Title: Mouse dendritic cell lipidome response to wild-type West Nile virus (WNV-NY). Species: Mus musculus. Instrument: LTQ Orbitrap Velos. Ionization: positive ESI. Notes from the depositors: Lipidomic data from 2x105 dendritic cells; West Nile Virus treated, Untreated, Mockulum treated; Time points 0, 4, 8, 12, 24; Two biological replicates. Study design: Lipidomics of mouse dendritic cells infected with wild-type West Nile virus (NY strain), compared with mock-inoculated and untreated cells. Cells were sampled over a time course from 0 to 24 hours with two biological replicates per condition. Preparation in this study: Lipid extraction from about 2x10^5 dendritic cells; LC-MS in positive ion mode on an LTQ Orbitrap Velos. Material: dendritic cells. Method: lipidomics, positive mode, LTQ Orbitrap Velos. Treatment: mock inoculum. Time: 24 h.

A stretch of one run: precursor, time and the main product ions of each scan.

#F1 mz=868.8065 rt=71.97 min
mz,intensity
184.1711,13
371.4156,14
427.3952,17
441.3278,10
455.4421,24
465.6673,17
475.2623,10
479.4948,55
483.4032,16
507.5616,16
508.5508,10
521.6088,10
523.6429,12
524.3584,10
587.5155,11
595.4847,32
641.8546,10
677.6410,9
679.7770,12
693.8335,12
698.2285,14
705.8718,16
722.2657,17
729.9915,12
735.6930,14
763.8618,17
791.8060,39
803.6349,11
808.8943,26
821.1672,9
821.7999,29
823.2012,24
833.9131,35
835.5554,51
850.8848,100
852.0129,33

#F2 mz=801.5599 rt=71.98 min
mz,intensity
184.0749,100
190.8786,3
195.0375,9
219.1761,80
247.8904,3
266.0450,4
304.3143,4
391.7186,4
551.0200,3
656.4553,4
774.4918,3

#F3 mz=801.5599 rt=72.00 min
mz,intensity
183.9843,4
203.0717,6
219.1489,100
504.3271,2
548.5419,3
560.1740,4
615.4186,1
616.4257,1
672.1750,1
727.8877,2
728.6243,7
741.8848,1
783.0571,6
783.9872,16
784.6113,20

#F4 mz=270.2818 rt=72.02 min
mz,intensity
57.0443,1
85.1175,1
135.1227,1
144.1243,3
155.0624,2
158.1028,100
158.8626,2
166.1326,3
167.0252,4
181.1817,1
192.0104,2
209.1882,2
210.1773,3
211.1524,4
212.2177,6
213.1872,2
216.1996,1
224.2799,1
228.1841,8
234.2526,3
242.1036,1
243.1889,1
252.2340,29
253.2379,9
270.2789,22

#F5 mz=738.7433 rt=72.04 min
mz,intensity
225.1866,4
255.1691,4
269.2187,24
283.2818,13
297.2263,65
311.2709,26
325.2828,38
339.3672,8
353.3874,33
381.3955,9
395.3864,7
409.4457,17
423.4181,34
437.5246,22
439.4066,10
451.4503,67
465.4779,46
467.4393,28
479.5256,100
481.5138,5
493.5720,32
495.3485,14
507.5435,50
508.4359,4
521.5889,12
523.5759,4
535.6602,4
549.6057,12
551.5480,5
577.5725,6
678.4963,5
680.5660,14
703.5461,20
719.1616,3
720.8331,51
721.7034,42

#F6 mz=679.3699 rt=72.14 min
mz,intensity
155.0985,9
201.2075,16
203.0284,12
215.2234,13
227.2753,9
231.1842,12
233.1948,20
239.2347,12
255.2607,10
259.2819,8
285.1990,12
287.2191,20
291.1976,11
295.1924,10
352.3766,8
355.4012,11
369.2204,8
405.3924,36
423.4488,100
432.5247,14
441.4946,8
473.4107,34
525.5809,10
550.4876,10
589.8143,11
605.7983,17
607.6718,10
618.8526,15
620.9054,15
621.6432,11
623.5302,28
635.6837,10
643.7659,9
660.8756,14
661.5408,77
662.5898,62

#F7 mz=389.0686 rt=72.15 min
mz,intensity
131.9756,69
133.0872,100
167.2184,77
205.9517,78
308.9908,75
349.3122,98

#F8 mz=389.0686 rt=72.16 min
mz,intensity
109.0903,5
133.0658,3
159.0736,2
165.0924,2
179.1785,2
183.1805,4
192.2174,4
194.9904,3
203.1797,2
206.0098,2
216.1850,2
229.0240,3
233.2573,2
248.2135,4
257.1692,5
258.1209,2
262.1218,4
277.1730,8
284.0811,8
287.2570,3
299.3484,2
301.1942,3
305.2700,2
311.1390,3
326.0577,2
328.2506,3
329.0718,5
330.2826,3
345.1703,4
346.3802,6
352.3171,7
369.0758,2
370.3885,16
371.1287,100
372.1822,58
380.7596,3

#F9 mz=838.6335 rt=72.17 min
mz,intensity
184.0748,3
268.9808,1
297.0128,4
299.0280,4
509.2278,2
521.2640,22
527.2415,2
537.2590,1
539.2761,1
549.2964,7
565.5259,2
761.5115,37
773.5483,100
779.5212,4
803.5922,1

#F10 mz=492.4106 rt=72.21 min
mz,intensity
148.9598,50
181.1532,41
195.0393,79
209.7962,50
228.2321,100
330.9489,42
447.0124,49
463.9329,49

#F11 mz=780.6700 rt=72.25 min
mz,intensity
297.2899,2
311.2942,2
325.4046,3
339.3552,2
353.3686,1
367.2682,2
395.3517,2
423.5135,3
437.4289,3
451.5302,5
465.4960,2
479.3697,2
481.4251,2
493.5593,4
495.5699,1
507.6529,6
508.5374,5
509.5741,9
521.6071,5
522.5645,2
523.5745,2
535.5606,4
536.5762,2
537.6116,2
549.7472,3
715.7313,2
733.6379,7
743.9314,1
745.6219,100
746.3475,4
762.7452,13
763.6909,23
765.0868,1

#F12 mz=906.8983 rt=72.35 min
mz,intensity
341.0157,5
356.0402,7
395.4238,7
402.9196,22
409.4060,9
423.4816,21
425.4330,6
451.4661,24
465.3594,18
479.4496,39
493.5826,8
507.6109,34
521.5557,9
535.5902,12
549.4786,16
550.2136,6
605.6132,25
606.6230,11
607.6136,4
624.5951,5
627.7302,4
635.7355,9
655.3038,66
661.6851,7
716.5702,10
735.1830,6
773.3524,4
809.2766,5
819.4147,5
823.2144,10
847.7335,7
848.9395,9
869.1132,6
889.0027,21
889.9290,15
906.8954,100

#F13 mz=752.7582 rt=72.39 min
mz,intensity
239.2826,3
283.1618,24
297.2390,10
311.2896,47
313.1193,4
325.2816,12
339.3293,45
353.3288,12
367.4244,37
381.3676,8
392.3957,4
395.4455,23
409.4852,5
423.4934,43
437.4276,13
451.4348,57
452.4870,3
453.4734,5
465.5484,16
479.4513,100
481.4364,33
482.0887,3
493.5002,41
495.3940,18
507.4706,61
509.4979,34
521.5318,14
523.6309,3
535.5563,19
537.6595,5
549.5308,5
563.7326,2
611.4099,6
734.2042,9
734.9381,40
735.7047,38

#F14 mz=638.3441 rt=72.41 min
mz,intensity
97.1027,2
133.1223,1
147.1172,2
158.0069,1
202.8054,1
236.1796,1
247.7527,1
272.0685,1
283.2672,2
311.2935,3
337.0237,4
393.0903,8
394.0918,7
409.2831,1
470.1281,2
525.1832,8
526.1880,26
581.2484,14
582.2510,100

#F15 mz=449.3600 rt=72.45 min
mz,intensity
87.1025,3
137.0174,3
141.0757,86
142.1484,78
148.8917,7
151.0243,3
172.0673,2
222.0877,2
225.0887,3
253.1967,4
283.1799,3
287.3595,3
289.0923,42
290.1625,71
291.2244,100
295.3455,3
307.2706,10
308.2137,30
309.2500,34
311.3510,4
347.3520,3
348.3094,2
351.3982,4
363.3548,3
388.3532,3
389.3705,8
391.4006,3
393.3206,10
414.3874,4
415.4064,5
420.4169,5
421.4107,7
431.2750,51
432.3896,19
433.3369,3
440.5252,3

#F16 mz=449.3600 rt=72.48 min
mz,intensity
141.0994,100
142.1087,46
149.0273,5
149.9776,5
151.0640,5
168.0867,5
183.0007,3
237.2603,3
262.2447,2
289.1374,30
290.1984,65
291.2148,74
297.3720,2
307.2517,4
308.2693,19
309.3096,26
359.3955,3
365.2898,5
379.1646,2
384.4218,2
389.4010,10
390.7229,4
391.3518,4
392.4686,4
393.2994,6
403.3486,3
407.2589,9
413.3893,8
415.4567,4
418.1370,2
419.3493,2
430.3356,4
431.2941,46
432.2784,6
433.2492,4
435.8091,3

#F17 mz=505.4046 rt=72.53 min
mz,intensity
126.9296,3
159.1088,3
171.1068,6
194.9959,6
213.1915,5
221.1193,7
243.1951,3
253.0717,15
253.8016,4
255.2273,6
263.2614,3
269.0355,3
281.1014,7
293.1900,3
303.2233,4
311.1808,3
417.4396,7
421.3471,3
422.1636,5
426.5117,3
427.2849,4
431.4987,5
432.4443,3
433.3879,3
442.3394,3
446.1064,4
447.3748,8
449.3846,3
459.7472,7
462.4093,4
469.3965,10
477.3910,3
478.3636,3
487.5008,53
488.3583,100
489.1869,4

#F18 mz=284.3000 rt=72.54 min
mz,intensity
101.1015,2
111.1341,3
112.1208,2
126.1700,2
135.1808,2
143.9113,5
151.1619,2
153.1984,2
158.1760,22
164.1874,2
178.0945,2
179.1996,1
185.2344,1
212.2588,2
213.2242,1
214.1546,2
222.9051,3
224.2861,4
226.2481,3
228.2470,2
242.2406,3
249.2927,47
250.0920,2
256.3217,22
266.2275,41
267.2755,100
268.0881,3
284.2963,59

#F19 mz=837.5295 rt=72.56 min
mz,intensity
194.9302,1
263.2499,1
305.3456,2
333.3721,1
339.9875,15
361.4446,2
367.3058,1
410.0408,1
423.4233,1
437.4771,1
444.2846,1
445.4496,57
446.3692,1
461.9313,2
463.4612,100
464.1990,2
537.5261,5
538.4896,2
549.5848,2
550.5443,2
551.6287,2
552.5977,1
563.5999,5
564.6029,2
565.5323,2
577.7198,2
643.5746,2
709.6445,1
776.7725,1
777.6707,2
802.0045,1
818.0439,2
819.0413,4
819.9219,8
820.5848,16

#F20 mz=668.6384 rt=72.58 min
mz,intensity
255.2370,6
273.2547,5
283.2910,21
325.3219,8
369.4395,14
394.2791,6
401.4423,9
409.3657,5
416.2415,9
423.3595,7
424.1524,6
437.4570,10
453.4456,6
465.6626,5
475.2028,7
479.5237,5
507.6609,16
521.6055,11
535.7209,6
542.5767,5
549.6943,6
553.5025,5
558.3496,6
593.6235,7
608.4189,23
610.6278,12
613.2563,11
618.6987,5
619.7726,8
622.6348,11
623.5015,74
632.5854,7
633.7219,12
641.3751,6
650.5927,100
651.5721,58

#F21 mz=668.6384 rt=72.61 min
mz,intensity
182.1669,7
199.2257,7
227.2705,20
311.3347,29
313.2544,6
325.2675,7
340.4206,6
369.4554,10
381.3226,6
440.5022,10
451.7890,18
465.4657,25
479.6638,26
493.4049,7
495.4825,13
507.6690,27
524.1769,9
543.5662,7
574.1083,6
594.5751,7
608.3998,11
610.3505,8
611.3824,7
612.5800,11
613.2927,8
618.5005,9
622.3163,13
623.4327,54
624.5738,6
632.8647,9
633.6935,18
649.8370,22
650.7059,100
651.5884,87
652.5148,9
660.2386,14

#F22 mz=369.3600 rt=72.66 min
mz,intensity
109.1168,12
121.0947,15
123.0657,13
135.1047,60
147.0616,53
149.1026,35
161.1104,76
163.1120,20
165.1414,13
175.1035,37
179.1639,21
187.1827,9
189.1687,56
191.0948,10
193.1543,11
201.0844,11
203.1645,58
205.1674,29
215.1393,44
217.1963,23
219.1798,29
229.1747,36
233.2003,76
243.1835,100
245.2476,17
247.2212,34
257.1941,60
259.2337,73
261.1469,9
271.3103,17
273.2440,48
285.3170,15
287.2355,74
299.3231,14
313.2585,23
351.2917,11

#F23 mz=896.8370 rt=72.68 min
mz,intensity
427.5254,3
450.6509,6
473.6852,10
476.4657,8
479.4713,6
487.1118,5
503.2127,4
504.5991,4
507.5067,4
542.5759,4
550.0739,6
551.6722,16
599.5446,40
601.6437,15
602.4955,5
611.7255,6
651.8199,3
665.7996,4
667.6041,7
735.2272,5
756.6544,5
767.5953,5
777.7236,6
778.8682,4
809.1765,6
819.9893,7
835.0282,6
836.8929,7
840.1215,4
846.3700,16
852.2634,4
861.9276,8
868.9828,12
878.8590,38
879.9021,100
880.8030,6

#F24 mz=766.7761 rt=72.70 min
mz,intensity
297.2794,9
311.2999,6
325.2836,17
339.3510,5
353.4266,23
367.3924,7
381.4419,12
395.4317,8
409.3748,8
423.4339,13
437.5096,7
451.4018,26
452.0862,1
465.3847,9
467.4042,12
479.5160,31
481.4968,3
493.4454,39
494.2928,1
495.4705,100
496.4357,2
497.4702,2
507.4701,29
509.5749,14
521.5513,54
522.6292,3
523.5089,36
535.5651,6
537.6155,1
549.5090,22
551.6206,3
577.6925,5
707.7898,1
739.1068,1
748.6909,10
749.6396,27

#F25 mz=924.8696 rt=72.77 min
mz,intensity
227.1832,7
339.2734,6
395.3365,5
425.4633,6
451.4548,13
479.6616,12
483.3262,9
492.3903,9
504.8748,5
539.5459,19
545.6492,7
552.5916,8
578.7543,6
590.5309,6
625.5942,22
651.6859,21
660.6953,7
671.3243,6
672.2562,7
715.3267,9
721.8975,6
732.6173,11
735.9419,18
749.7010,12
754.8928,15
765.5796,8
796.8547,7
847.8519,13
861.9290,11
865.0018,14
880.9548,8
890.0018,11
906.8672,100
907.8855,32
908.5024,6
916.4951,21

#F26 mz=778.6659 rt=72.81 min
mz,intensity
507.5331,4
521.6516,2
535.5502,2
713.6547,1
731.5598,5
743.6279,100
744.5786,1
760.7430,13
761.6674,19

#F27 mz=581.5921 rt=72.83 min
mz,intensity
111.1172,3
147.1176,5
226.9016,3
237.1525,3
239.0493,6
325.0658,2
337.0262,27
393.0892,49
404.9720,3
411.1083,5
469.1230,15
525.1843,100

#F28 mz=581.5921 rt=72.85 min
mz,intensity
295.2986,1
328.9518,2
351.3150,1
393.2336,1
399.3086,1
409.4490,1
469.1227,5
522.2540,1
525.2981,100
526.1993,30
545.4930,1
563.5193,34
564.5189,12
565.2749,2

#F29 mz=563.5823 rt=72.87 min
mz,intensity
135.1585,1
139.1366,1
209.2305,1
237.1703,3
247.2653,1
251.2958,1
255.2930,1
265.3264,1
269.3102,1
293.3058,3
299.3412,1
303.3703,1
325.4030,1
327.3430,1
349.3870,1
377.4197,1
391.4575,1
471.5449,5
473.6619,3
489.5831,24
491.5788,2
507.5204,1
509.6018,100
510.6749,2
545.5785,3

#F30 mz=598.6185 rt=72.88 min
mz,intensity
95.0865,73
127.8744,60
131.9108,53
185.1835,61
243.0458,72
249.2834,57
388.9361,67
434.7215,64
442.4079,68
451.4061,62
580.5897,100
583.3951,59

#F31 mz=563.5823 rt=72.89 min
mz,intensity
135.1583,1
181.1450,1
195.2418,1
205.2253,1
209.2209,1
213.1880,1
223.2239,1
237.1619,2
255.2968,2
265.2412,1
269.3350,1
279.2774,1
282.2894,2
293.2746,3
299.3368,1
307.3710,1
321.3402,2
349.4258,2
377.4323,2
391.4017,2
405.4662,2
471.5670,6
489.5438,30
507.4029,1
509.5748,100
510.2438,3
545.5553,3

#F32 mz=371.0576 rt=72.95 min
mz,intensity
129.0437,3
147.0318,2
161.0941,3
195.0125,21
203.0603,2
237.1317,2
241.2277,3
253.0832,1
259.2332,8
268.9875,4
286.8535,1
294.9740,12
311.0892,9
313.0681,1
328.9816,100
329.7851,2
353.0515,15
355.1070,9

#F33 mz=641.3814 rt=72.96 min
mz,intensity
194.9561,100
227.1919,15
255.2384,30
256.2233,23
267.2367,7
270.2549,6
283.3476,22
298.2506,11
325.2878,8
339.3682,7
368.3621,14
382.3402,8
389.3173,13
395.3352,13
396.4117,15
410.4899,18
423.4142,38
424.4818,64
438.4460,22
451.5242,17
452.5142,54
455.4356,6
473.3401,6
479.5085,6
480.5526,18
537.3666,6
558.7174,6
581.6509,8
582.3491,8
585.3762,10
589.5015,9
591.5741,8
605.6115,8
622.7358,20
623.7405,60
624.7102,31

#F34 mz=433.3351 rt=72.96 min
mz,intensity
95.0861,4
98.9851,41
109.1021,3
130.8440,3
147.1176,11
149.0245,100
156.1830,3
162.0275,3
170.0757,3
210.9508,7
244.9993,11
321.0312,11
325.2072,3
352.0092,3
377.0931,11

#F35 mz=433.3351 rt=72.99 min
mz,intensity
85.0910,44
127.0130,70
141.0842,68
141.8650,3
148.9493,27
154.1458,1
158.9897,1
165.1133,2
171.1902,1
205.1981,1
208.9480,4
210.9632,4
227.0558,3
244.9975,4
248.8977,2
275.0645,100
278.9905,4
285.2787,1
288.1514,7
289.1608,93
290.2766,3
291.2494,3
293.1579,26
307.2518,29
321.0464,23
322.8765,16
335.1804,2
345.4193,2
375.3413,5
377.1282,17
397.4614,4
401.4866,2
405.8318,2
415.3809,22
416.3395,15
418.2185,3

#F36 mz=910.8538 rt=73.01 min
mz,intensity
282.2389,7
347.4105,6
428.4241,9
441.5063,15
469.3317,9
475.1668,7
479.8814,7
488.7605,17
491.0884,6
494.3202,8
507.4988,6
535.2262,7
541.5597,8
565.6855,9
607.7142,12
608.7333,11
609.7609,13
628.7013,9
653.4339,8
657.5247,10
658.3966,27
659.3412,9
701.0656,9
716.0983,15
777.8702,6
831.5319,10
836.1776,8
847.8400,31
851.1213,16
851.8180,14
863.8582,12
877.4243,12
886.1895,6
893.0120,100
894.0062,32
907.6326,6

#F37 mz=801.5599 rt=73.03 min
mz,intensity
95.0850,5
95.9695,5
97.1019,5
130.8247,5
133.8778,5
159.1260,6
184.0749,100
195.0354,5
219.1763,71
269.9391,5
305.1929,5
417.6985,5
425.2070,4
519.5521,4
528.2856,5
607.7284,5

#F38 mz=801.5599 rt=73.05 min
mz,intensity
184.0700,3
203.0796,7
219.1023,100
219.7816,8
295.2565,1
349.1802,1
504.1519,2
547.4403,2
548.4995,4
549.3763,6
560.3383,4
615.4224,1
616.5609,2
671.6631,1
728.3306,11
772.1576,1
782.1102,1
783.1680,8
783.8679,19
784.5616,26

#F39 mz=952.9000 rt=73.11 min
mz,intensity
241.2360,9
283.3224,14
354.7663,7
445.2593,9
465.6816,12
518.4736,8
567.4171,19
596.2328,18
599.5232,10
605.7626,11
606.7970,14
621.3510,30
623.5743,37
637.7004,24
641.5437,14
651.5427,16
665.7982,8
672.6071,14
679.7957,20
684.7943,9
692.8835,10
724.5256,8
815.9235,13
833.2566,9
845.6355,97
863.7537,16
875.7255,40
879.2083,11
890.0175,10
893.0637,10
905.8284,25
906.9635,16
910.9656,9
930.1416,12
935.1394,100
936.0160,52

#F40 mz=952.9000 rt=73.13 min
mz,intensity
196.0324,17
255.2791,10
269.1776,11
451.5412,35
464.9305,21
513.5046,13
523.7345,13
539.3036,10
581.7029,12
605.7640,15
610.1288,11
621.4973,13
623.5708,17
639.3193,11
651.6508,11
652.6060,13
653.7280,13
665.6932,25
679.7496,24
686.7079,16
791.7841,17
805.7982,31
826.8706,13
840.8818,18
845.5730,54
863.6541,17
864.9117,15
875.7518,46
893.8021,11
894.9948,11
905.8038,85
923.0708,11
929.1464,12
934.7643,100
935.7682,99
937.1920,15
